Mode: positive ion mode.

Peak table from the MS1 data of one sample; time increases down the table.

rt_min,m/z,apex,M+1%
16.76,1035.886,4.1e1,-
16.77,501.416,1.6e2,-
16.77,657.546,1.4e2,-
16.77,540.551,7.9e1,-
16.77,727.627,7.1e1,-
16.77,409.358,6.1e1,-
16.77,680.709,4.5e1,-
16.77,923.756,3.9e1,-
16.78,568.487,1.7e2,-
16.78,483.457,1.1e2,-
16.78,478.425,1.1e2,-
16.78,540.458,1.1e2,-
16.78,739.638,6.0e1,-
16.78,389.287,5.8e1,-
16.78,402.295,5.6e1,-
16.78,431.328,4.9e1,-
16.78,925.276,4.5e1,91
16.78,365.287,4.2e1,-
16.78,413.382,3.5e1,-
16.79,515.434,1.7e2,-
16.79,655.556,1.4e2,-
16.79,667.551,1.1e2,-
16.79,575.526,1.4e2,-
16.79,691.622,9.7e1,-
16.79,377.298,7.6e1,-
16.79,747.584,6.5e1,-
16.79,382.331,5.0e1,-
16.79,707.649,4.8e1,-
16.80,436.376,9.5e1,-
16.80,713.599,9.1e1,-
16.80,417.319,5.9e1,-
16.81,628.537,1.6e2,-
16.81,635.571,1.5e2,-
16.81,625.208,1.3e2,-
16.81,438.388,1.2e2,-
16.81,335.280,1.1e2,-
16.81,497.473,1.1e2,-
16.81,669.568,1.1e2,-
16.81,615.183,5.4e1,-
16.81,770.657,4.9e1,-
16.81,921.754,3.8e1,-
16.82,408.365,5.7e1,-
16.82,784.667,4.6e1,-
16.82,1033.886,3.6e1,-
16.83,700.594,1.6e2,-
16.83,646.588,1.6e2,-
16.83,659.543,1.3e2,-
16.83,637.576,1.3e2,-
16.83,663.619,9.3e1,-
16.84,700.581,1.6e2,-
16.84,415.301,1.0e2,-
16.84,726.627,8.3e1,-
16.84,448.376,7.6e1,-
16.84,474.392,6.0e1,-
16.84,1005.852,3.7e1,-
16.84,468.404,1.6e2,-
16.84,649.579,1.5e2,-
16.84,627.536,1.5e2,-
16.84,510.497,1.1e2,-
16.84,709.606,8.5e1,-
16.84,706.686,8.1e1,-
16.84,291.253,5.5e1,-
16.84,834.628,4.7e1,-
16.85,586.488,1.7e2,-
16.85,555.469,1.6e2,-
16.86,574.503,1.7e2,-
16.86,560.500,1.6e2,-
16.86,392.297,1.1e2,-
16.86,699.588,1.1e2,-
16.86,554.551,1.1e2,-
16.86,335.283,1.1e2,-
16.86,711.607,9.6e1,-
16.86,728.607,8.8e1,-
16.86,744.590,8.7e1,-
16.86,626.207,7.6e1,-
16.86,500.414,7.1e1,-
16.86,406.337,4.3e1,-
16.86,352.305,4.1e1,-
16.86,1025.902,3.5e1,-
16.87,581.498,1.7e2,-
16.87,556.466,1.7e2,-
16.87,659.555,1.5e2,-
16.87,530.452,1.2e2,-
16.87,554.456,1.0e2,-
16.87,760.596,6.1e1,-
16.87,495.356,5.5e1,-
16.87,921.735,4.8e1,-
16.87,349.296,4.5e1,-
16.87,923.743,4.4e1,-
16.88,508.471,1.6e2,-
16.88,602.543,1.6e2,-
16.88,522.484,1.6e2,-
16.88,560.493,1.4e2,-
16.88,643.552,1.3e2,-
16.88,438.389,1.3e2,-
16.88,457.358,8.4e1,-
16.88,411.362,8.3e1,-
16.88,369.320,6.7e1,-
16.88,368.313,5.2e1,-
16.88,991.851,3.5e1,-
